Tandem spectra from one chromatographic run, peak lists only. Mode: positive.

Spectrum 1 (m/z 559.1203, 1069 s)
129.9921 79
289.2722 76
341.8597 79
362.2787 76
394.7371 85
536.0027 82
556.4348 81
557.3053 79
557.3750 100
557.4229 94

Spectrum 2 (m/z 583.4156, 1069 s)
107.9655 4
272.2946 4
358.1715 4
413.2304 4
483.3519 4
511.8851 4
525.4611 6
563.6108 4
581.3355 6
583.4239 100

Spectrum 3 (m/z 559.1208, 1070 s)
224.0606 81
282.7121 95
373.1026 86
401.0420 100
424.9655 86
436.9644 85
522.9503 95
556.9916 85
557.0323 90
557.3652 97

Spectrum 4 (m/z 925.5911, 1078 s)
341.0290 6
441.3040 9
463.4243 7
565.9578 6
677.9906 8
789.9959 13
922.0126 100
923.0055 29
924.0192 18
925.5895 23

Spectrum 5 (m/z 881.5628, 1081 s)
133.9863 62
236.1461 69
269.1317 55
455.3237 55
464.7755 65
466.8762 55
469.3113 100
597.1112 57
659.9354 60
793.0517 54

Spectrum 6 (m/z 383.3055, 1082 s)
129.1373 7
141.0958 7
145.9313 7
162.9096 7
199.1596 7
212.1801 8
239.7749 7
258.0576 6
335.1259 10
383.3099 100

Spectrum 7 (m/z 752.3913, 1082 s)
136.9188 11
442.2959 15
696.3327 13
709.3801 100
710.3757 43
711.3816 44
712.3704 19
713.3849 13
749.5056 36
750.5074 26

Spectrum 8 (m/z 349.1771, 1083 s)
149.0226 35
158.9855 37
264.1746 45
279.1823 47
281.0378 36
292.2181 68
329.2271 35
333.2589 43
334.3034 38
347.1790 100

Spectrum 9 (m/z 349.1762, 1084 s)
184.1369 5
233.7689 6
257.9966 5
265.9698 6
309.1384 6
309.2224 6
317.1689 7
331.1295 7
333.2757 11
349.1811 100

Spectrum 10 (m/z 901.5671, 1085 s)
163.1534 81
217.1050 68
265.9471 71
365.0306 89
455.2731 74
471.2851 100
515.3314 73
589.3292 71
897.5867 98
899.5502 89

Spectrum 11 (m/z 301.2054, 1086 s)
133.0868 8
215.9395 9
217.0319 12
219.9947 8
258.2491 22
283.1727 26
284.2928 9
296.1580 9
299.3142 8
301.2085 100

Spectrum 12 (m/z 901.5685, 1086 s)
123.1201 53
177.0598 42
350.1645 37
362.3814 45
441.2898 43
442.2867 100
481.3748 80
485.2862 40
645.1847 39
718.5403 44

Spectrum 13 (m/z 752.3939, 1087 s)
693.3579 8
709.3807 100
710.3815 34
710.5595 6
711.3832 35
712.3818 29
713.3749 10
749.5029 38
750.4933 7
750.5070 16

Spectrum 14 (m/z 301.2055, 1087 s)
94.9625 56
108.8569 59
235.2446 59
238.0093 50
240.2315 70
249.0288 46
258.2457 100
283.1765 60
294.7487 48
299.1561 69

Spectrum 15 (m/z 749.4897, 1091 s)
115.0755 7
158.9655 7
654.3217 7
693.3354 8
709.3744 100
710.3821 51
711.3763 54
712.3867 17
747.6505 7
749.4998 68

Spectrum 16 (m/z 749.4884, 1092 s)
215.1445 6
301.2028 8
695.3490 6
709.3749 100
710.3771 39
711.3757 53
712.3785 17
713.3691 7
713.4047 16
749.4984 92

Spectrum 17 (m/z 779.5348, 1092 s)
184.9022 7
269.9514 6
294.1813 6
497.1858 7
592.5229 6
604.4525 7
630.9011 7
734.8887 7
777.4335 8
779.5450 100

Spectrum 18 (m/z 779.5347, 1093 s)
106.0692 75
119.0855 77
171.1247 93
352.3241 90
371.1176 82
441.3023 83
469.3060 76
737.4268 79
773.7971 77
777.5678 100

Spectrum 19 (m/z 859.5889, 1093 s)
171.0701 7
186.1221 7
285.2445 7
315.1553 9
369.2606 9
370.3013 8
441.2946 100
442.2965 35
444.3011 10
776.5291 7

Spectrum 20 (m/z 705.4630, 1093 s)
74.8955 12
138.1442 9
150.1278 9
226.9539 11
527.1829 11
559.5265 9
645.8519 9
701.4969 13
703.4568 12
705.4712 100

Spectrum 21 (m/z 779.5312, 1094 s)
109.1019 56
170.9712 55
171.0128 59
185.1106 55
305.1445 56
365.1372 72
373.1026 100
377.9818 59
775.5161 70
777.5703 68

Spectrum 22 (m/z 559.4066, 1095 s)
111.1132 10
224.9046 10
229.0638 10
393.7769 9
502.0262 12
510.4228 9
517.1858 10
545.5284 10
557.4120 12
559.4133 100

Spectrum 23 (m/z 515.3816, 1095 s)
167.0562 41
208.8819 42
214.0839 43
226.9479 39
246.1128 42
346.6571 45
421.0315 44
459.0254 42
513.2805 41
513.3999 100

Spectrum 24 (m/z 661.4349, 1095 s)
214.1560 73
294.9397 64
419.4239 61
525.8355 72
606.3183 73
641.0050 61
657.3903 69
657.8869 69
658.4017 65
658.4727 100

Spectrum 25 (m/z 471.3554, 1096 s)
257.1502 48
265.9602 44
304.9637 48
315.2966 49
331.8109 46
437.5097 45
453.4307 43
468.3010 64
469.0756 44
469.3246 100

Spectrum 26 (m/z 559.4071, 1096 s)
286.0956 10
375.2317 8
428.2791 11
460.3441 9
548.4845 10
556.3389 9
556.3859 12
557.0931 12
557.4435 22
559.4133 100

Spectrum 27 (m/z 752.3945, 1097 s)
693.3296 12
709.3785 100
710.3784 57
711.3752 52
712.3780 28
713.3635 15
713.4017 12
749.4954 21
750.4146 8
750.4927 11

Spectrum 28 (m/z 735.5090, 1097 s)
237.1042 51
263.1342 50
302.2000 57
383.2242 56
383.2632 43
441.2835 100
441.3151 53
455.3147 42
553.3341 41
635.8155 42

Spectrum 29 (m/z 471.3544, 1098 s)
129.9823 32
203.1059 49
266.9741 44
310.7892 32
378.3576 32
382.6984 53
418.2430 34
461.7590 35
469.3208 100
469.3821 55

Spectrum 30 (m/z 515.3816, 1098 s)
147.0612 8
158.1060 7
175.0106 8
235.7851 10
301.2181 12
503.1089 12
512.8093 8
513.3132 14
513.4191 11
515.3863 100

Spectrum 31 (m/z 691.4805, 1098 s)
119.0226 67
217.0954 69
278.1891 57
300.2482 55
423.3835 76
514.7854 65
591.8354 71
638.4078 55
675.3167 60
689.4794 100

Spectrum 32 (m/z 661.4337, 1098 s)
203.0634 73
217.0999 79
245.9007 99
305.9693 75
339.2633 69
448.1148 70
517.3446 67
657.8981 69
658.6119 100
658.9189 75

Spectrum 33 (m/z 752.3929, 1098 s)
339.2931 10
693.3537 8
695.3760 8
696.6214 7
709.3764 100
710.3820 53
711.3797 57
712.3882 18
749.5010 9
750.5092 8

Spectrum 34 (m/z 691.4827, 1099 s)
120.0870 85
174.0695 100
184.8863 80
217.0984 78
224.8723 90
426.8190 80
569.3825 82
585.1201 87
688.4836 93
689.4974 100

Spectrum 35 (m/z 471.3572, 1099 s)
227.2094 8
265.9673 8
321.1428 7
321.2057 7
347.1250 7
397.8406 7
467.8144 7
468.7835 8
469.3340 9
471.3632 100

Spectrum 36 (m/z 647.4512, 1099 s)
112.1144 68
253.8452 68
266.9908 68
301.1435 63
347.1695 97
367.1909 61
367.2405 61
452.3219 67
645.3223 76
645.4926 100

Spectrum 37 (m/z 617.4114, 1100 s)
143.0628 11
373.1534 10
391.9512 11
402.9345 10
584.9901 10
586.8932 11
613.8794 22
614.3844 20
614.9465 13
617.4187 100

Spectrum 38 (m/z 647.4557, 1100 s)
167.1721 57
187.0821 51
264.1653 83
329.3287 53
445.1873 53
476.3115 100
530.4332 52
594.9290 70
643.5683 58
645.4241 59

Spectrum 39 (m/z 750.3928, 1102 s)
272.0910 5
293.2124 5
620.4210 5
625.0999 5
664.4412 5
693.3401 5
709.3765 100
710.3802 40
711.3760 51
712.3754 41

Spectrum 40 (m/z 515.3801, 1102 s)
239.0928 12
281.0562 10
299.0589 13
342.7252 11
344.9950 10
359.0205 10
374.2605 10
507.1004 11
513.4044 31
515.3843 100

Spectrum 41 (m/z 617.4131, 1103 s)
173.0807 12
217.1080 7
253.2139 7
403.8571 7
426.1522 8
478.1632 8
573.2314 7
614.4795 11
615.1248 8
617.4210 100

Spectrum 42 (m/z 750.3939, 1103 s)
216.9321 6
423.2644 6
693.3467 6
709.3777 100
710.3805 54
711.3765 55
712.3774 29
713.3721 9
716.6045 6
747.7975 6

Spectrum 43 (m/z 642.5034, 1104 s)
349.2003 46
350.2164 45
472.0288 43
603.6062 41
635.9205 44
639.4438 61
640.4245 58
640.6071 54
640.9422 46
642.5104 100

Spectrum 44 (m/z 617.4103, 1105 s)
98.9882 6
292.0856 6
339.2543 7
457.4150 7
551.2944 6
605.8774 6
615.3304 7
615.4313 9
615.7106 6
617.4188 100

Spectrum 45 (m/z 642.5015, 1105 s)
168.9162 81
225.7891 100
263.9710 84
320.9697 82
361.2342 82
498.1717 89
540.2001 82
569.8802 84
639.3484 81
639.4132 92

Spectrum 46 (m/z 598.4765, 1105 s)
173.0963 68
185.0619 72
219.1010 63
340.3639 89
441.4069 63
528.6235 63
542.7011 68
581.4539 100
596.5171 68
596.6116 94

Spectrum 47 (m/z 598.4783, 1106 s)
102.0392 32
113.1301 32
144.9806 32
239.1465 32
301.1350 31
334.1826 31
353.2038 51
581.4621 67
582.4662 53
598.4850 100

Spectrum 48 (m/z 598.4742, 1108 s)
125.1291 49
169.1931 50
244.1713 50
340.3564 100
379.1398 47
492.1834 45
561.4868 46
581.4626 91
582.4633 73
595.4869 61

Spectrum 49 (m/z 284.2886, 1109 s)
129.1191 47
138.8446 55
149.0689 56
163.0086 56
171.0675 58
211.1260 50
220.2220 61
220.9913 61
241.1638 49
282.2797 100

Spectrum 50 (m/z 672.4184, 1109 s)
251.1248 48
291.2099 54
374.9697 59
467.3185 53
470.9225 48
497.2303 51
500.8452 46
652.5956 51
669.9378 100
670.4669 74

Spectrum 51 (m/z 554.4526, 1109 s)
221.1357 32
239.1619 49
263.1535 33
331.1659 35
459.8916 32
534.4836 38
537.4304 100
538.4422 45
551.6453 33
551.9956 35

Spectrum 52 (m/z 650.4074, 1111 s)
152.0682 32
173.0860 27
241.0497 31
300.2759 28
311.2879 32
441.2990 38
613.5105 28
630.8719 33
647.4469 100
648.4475 73

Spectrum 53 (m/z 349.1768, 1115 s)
115.0693 4
125.1093 4
153.0491 4
225.0632 4
235.0553 5
237.1166 4
287.2621 4
305.2666 4
343.9503 4
349.1819 100

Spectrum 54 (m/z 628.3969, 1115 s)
157.1066 8
199.0812 8
302.2141 10
341.3586 12
487.3344 8
555.3683 8
624.6270 8
625.2653 9
626.5500 16
628.4061 100

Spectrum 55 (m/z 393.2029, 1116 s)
129.0785 7
179.0997 9
238.0398 8
248.1687 7
259.9443 7
263.1729 9
277.3001 10
293.9426 9
363.1852 7
393.2074 100

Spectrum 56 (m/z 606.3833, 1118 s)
173.0742 18
174.0795 9
327.3446 9
337.9370 8
451.3941 8
526.2918 8
603.4081 10
603.9122 12
604.4146 11
606.3894 100

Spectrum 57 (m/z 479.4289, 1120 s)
270.1104 39
321.3227 70
353.8617 38
373.2146 38
393.8446 38
441.2953 94
442.2860 47
461.4219 100
462.4270 55
477.4188 38

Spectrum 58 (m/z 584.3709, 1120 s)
164.9203 39
188.0989 37
396.9515 35
414.0894 35
455.3203 35
541.4272 36
573.3964 36
573.8907 66
581.9140 100
582.4005 37

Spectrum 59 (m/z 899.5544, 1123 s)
204.1514 11
217.0762 10
395.2919 13
453.2493 11
461.2422 12
895.5903 12
896.5917 13
897.6100 19
897.8260 11
899.5637 100

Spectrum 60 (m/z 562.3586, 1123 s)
166.0932 38
364.2143 34
408.7404 38
551.8796 35
557.6271 38
559.3793 100
559.4545 47
559.5097 45
560.3593 64
560.3956 77

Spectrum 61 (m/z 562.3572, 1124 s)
186.1304 30
232.1289 29
254.1494 31
440.9015 30
559.3809 74
559.4306 49
559.8939 75
560.3963 100
560.5304 47
560.6968 31

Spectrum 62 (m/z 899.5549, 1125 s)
441.2968 20
441.3362 12
442.2920 15
455.2833 12
482.3818 15
679.2745 12
895.6136 23
896.8372 15
897.4871 12
899.5682 100

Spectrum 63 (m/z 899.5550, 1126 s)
304.1960 9
441.3034 12
469.2899 10
895.5773 16
895.7076 10
896.5989 25
897.5316 9
897.5803 11
897.6174 12
899.5662 100

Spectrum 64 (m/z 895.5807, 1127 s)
149.1320 27
173.1538 25
179.0703 28
286.2505 29
317.9565 25
369.2220 24
463.2869 25
536.3178 35
774.5503 27
895.5922 100

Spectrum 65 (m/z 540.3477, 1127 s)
173.0690 13
226.0819 7
374.4489 8
435.3967 7
441.2974 19
537.6763 9
537.8666 7
538.3458 8
538.5766 13
540.3492 100

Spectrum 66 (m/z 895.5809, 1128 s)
97.0215 90
97.9351 72
166.9787 76
224.0782 78
224.1586 88
264.2358 71
351.2633 76
441.2997 100
807.1125 76
893.6447 81

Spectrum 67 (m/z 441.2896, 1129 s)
111.0838 43
119.0703 44
250.0094 45
315.1681 69
384.3001 47
404.3572 43
421.3615 48
438.4008 100
439.2739 56
439.3589 61

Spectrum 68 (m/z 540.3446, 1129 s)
100.1122 53
410.2984 53
417.2409 60
442.2885 65
510.3464 62
529.8643 57
537.8751 93
537.9910 67
538.3317 100
538.3626 95

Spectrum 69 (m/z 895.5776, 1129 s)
297.9829 90
349.8478 100
365.3160 86
373.2518 94
417.3151 90
433.0871 94
445.4724 100
457.3128 90
469.2911 88
750.4996 90

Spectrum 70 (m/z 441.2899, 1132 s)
151.1465 8
161.0802 7
315.1518 8
357.1300 8
375.1700 9
389.3893 10
401.2414 7
437.0020 8
438.2305 17
441.2924 100

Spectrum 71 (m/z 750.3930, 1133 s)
372.2803 2
653.3259 2
693.3423 6
695.3398 3
709.3772 100
710.3801 52
711.3762 39
712.3788 24
713.3853 4
746.6765 2

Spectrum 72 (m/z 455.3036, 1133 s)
117.0892 61
161.0880 67
229.2355 61
253.2361 69
284.8143 64
321.1693 100
426.3083 93
450.2912 67
452.3218 93
453.1875 63

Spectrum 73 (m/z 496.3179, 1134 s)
187.0737 47
212.1132 44
227.0859 45
270.2523 50
344.7549 50
373.2111 45
409.8590 48
423.3258 45
455.3085 100
494.4645 45

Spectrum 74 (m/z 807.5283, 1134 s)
213.1407 11
217.1080 10
237.1622 11
307.8694 10
406.9388 9
408.2770 12
522.4771 10
803.5327 11
803.6129 13
807.5393 100

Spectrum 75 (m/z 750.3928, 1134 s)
693.3425 3
694.3492 2
709.3796 100
709.5370 3
710.3823 53
711.3792 66
711.7935 2
712.3801 21
713.3840 7
714.3926 2

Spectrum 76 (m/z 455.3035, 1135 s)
217.1081 7
270.1118 6
289.9770 7
309.1596 8
315.1528 9
389.1185 6
433.2240 8
434.2478 6
452.9605 6
455.3095 100

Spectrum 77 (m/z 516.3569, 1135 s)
192.0647 15
244.0914 13
275.1234 13
374.3053 20
403.3094 20
429.9408 14
456.3497 18
498.3555 14
499.3542 24
516.3595 100

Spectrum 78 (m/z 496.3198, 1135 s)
226.2679 8
285.2177 8
344.7551 8
373.1988 8
455.3113 14
455.3783 8
456.3122 9
493.3191 10
494.4183 12
496.3247 100

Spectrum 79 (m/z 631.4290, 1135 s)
106.9587 58
108.8464 62
163.0849 62
184.0750 85
265.1916 82
331.2312 81
571.4398 62
627.5213 68
628.4790 76
629.4897 100

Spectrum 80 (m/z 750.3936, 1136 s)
693.3489 6
694.3505 4
709.3772 100
710.3837 50
711.3781 59
712.3798 23
713.0025 2
713.3868 7
747.5636 3
750.4042 7

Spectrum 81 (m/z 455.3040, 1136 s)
141.1290 75
211.0885 75
349.1783 81
371.1486 100
417.0675 79
434.1527 79
438.4140 75
452.4441 84
452.4738 75
453.4947 78

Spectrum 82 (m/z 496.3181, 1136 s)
263.1505 8
285.1036 10
342.2173 10
373.7078 10
455.3133 41
487.3342 8
493.3150 9
493.4476 8
494.5140 22
496.3233 100

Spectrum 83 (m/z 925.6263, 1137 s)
281.0384 10
371.0836 11
469.2769 13
841.2148 11
865.8405 13
921.7183 11
922.0072 100
923.0071 57
923.5829 11
924.0004 14

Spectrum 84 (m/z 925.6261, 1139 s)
125.1316 8
241.1178 10
322.2231 9
341.0204 10
565.9772 8
921.6945 9
922.0065 100
923.0114 42
923.8479 9
924.0134 16

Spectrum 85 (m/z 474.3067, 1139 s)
135.9680 59
219.9389 85
230.0503 79
242.0893 75
372.1811 56
398.8853 67
463.8105 61
472.0988 56
472.3310 100
472.3905 62

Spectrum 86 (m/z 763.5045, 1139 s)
111.0840 10
137.1100 10
159.1163 10
174.0904 10
223.8049 13
395.1059 10
576.3853 10
591.5311 11
761.5659 10
763.5131 100

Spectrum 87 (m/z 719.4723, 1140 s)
121.0990 57
137.1333 46
217.0967 56
315.8770 56
366.7752 48
470.3489 52
474.3286 48
699.5885 70
715.5448 56
716.5508 100

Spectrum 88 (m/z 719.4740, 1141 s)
135.1222 54
204.1455 57
427.3574 53
445.2126 55
529.1779 56
551.0379 52
698.5725 60
715.5426 60
715.6240 54
717.5061 100

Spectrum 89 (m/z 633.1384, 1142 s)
223.0625 39
233.1671 36
302.7055 35
372.1012 51
373.1001 59
375.0818 39
447.1154 38
527.7778 33
631.4388 100
631.5723 45

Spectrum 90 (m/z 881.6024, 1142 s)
133.0892 5
217.1027 19
223.1294 5
246.1818 5
395.2521 5
455.3097 10
456.3022 7
644.4119 5
879.7410 6
881.6151 100

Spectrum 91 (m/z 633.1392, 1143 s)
223.0623 3
283.0506 3
301.0626 4
355.0691 5
371.0972 3
372.0963 3
373.1002 4
631.4391 16
631.5405 4
633.1484 100

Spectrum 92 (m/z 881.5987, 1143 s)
162.1104 47
169.9397 43
217.1043 92
325.2741 46
353.2592 51
370.3592 50
455.3073 100
455.3659 45
625.5041 43
879.8117 42

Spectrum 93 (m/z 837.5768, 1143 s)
173.0756 10
455.2834 7
494.3235 7
819.6029 8
833.5425 11
833.5903 12
834.5255 7
834.5845 9
835.6185 8
837.5887 100

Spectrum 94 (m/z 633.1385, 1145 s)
169.0612 16
173.0813 20
186.1250 15
223.0653 20
287.0056 16
372.1025 20
446.1200 14
537.9592 14
566.3889 14
631.4353 100

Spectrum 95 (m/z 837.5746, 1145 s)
173.0744 100
307.2066 66
312.1171 64
394.1882 68
548.2379 68
667.6320 68
800.4783 72
833.6756 87
835.5510 80
835.9634 67

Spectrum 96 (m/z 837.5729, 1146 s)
129.9868 71
173.0764 71
186.0325 68
244.1806 95
272.2028 86
421.2399 100
505.3586 67
832.0941 78
834.5800 70
835.6447 84

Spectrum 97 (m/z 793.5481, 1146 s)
133.0936 69
168.0945 100
301.1661 73
365.1297 70
471.3458 73
477.9631 77
556.2169 68
584.5701 75
711.3944 79
790.5636 87

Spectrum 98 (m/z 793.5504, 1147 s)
263.0790 4
291.2152 4
337.1984 4
489.5858 4
711.3992 4
739.7742 5
790.5655 4
791.6213 6
791.7186 8
793.5591 100

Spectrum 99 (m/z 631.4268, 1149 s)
166.1263 100
173.0806 92
271.2645 76
294.9706 80
441.2912 86
456.2708 77
516.4078 80
627.4840 88
628.3843 77
628.4861 88

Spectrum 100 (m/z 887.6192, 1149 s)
123.1157 9
315.1378 11
322.2155 9
427.2584 11
436.3866 9
455.3107 100
456.3107 34
457.2917 13
469.2909 13
883.7233 8

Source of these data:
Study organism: Microbial and fungal isolates from lichen
Instrument: maXis
Preparation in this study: Agar plugs extracted with 4:1 ethyl acetate-methanol plus 0.1% TFA, sonicated, dried, resuspended in acetonitrile; UHPLC Kinetex C18 with water/acetonitrile formic acid gradient, maXis Q-TOF, ESI positive, data-dependent MS/MS.
Material: agar culture extract
Study: Lichen isolates
Repository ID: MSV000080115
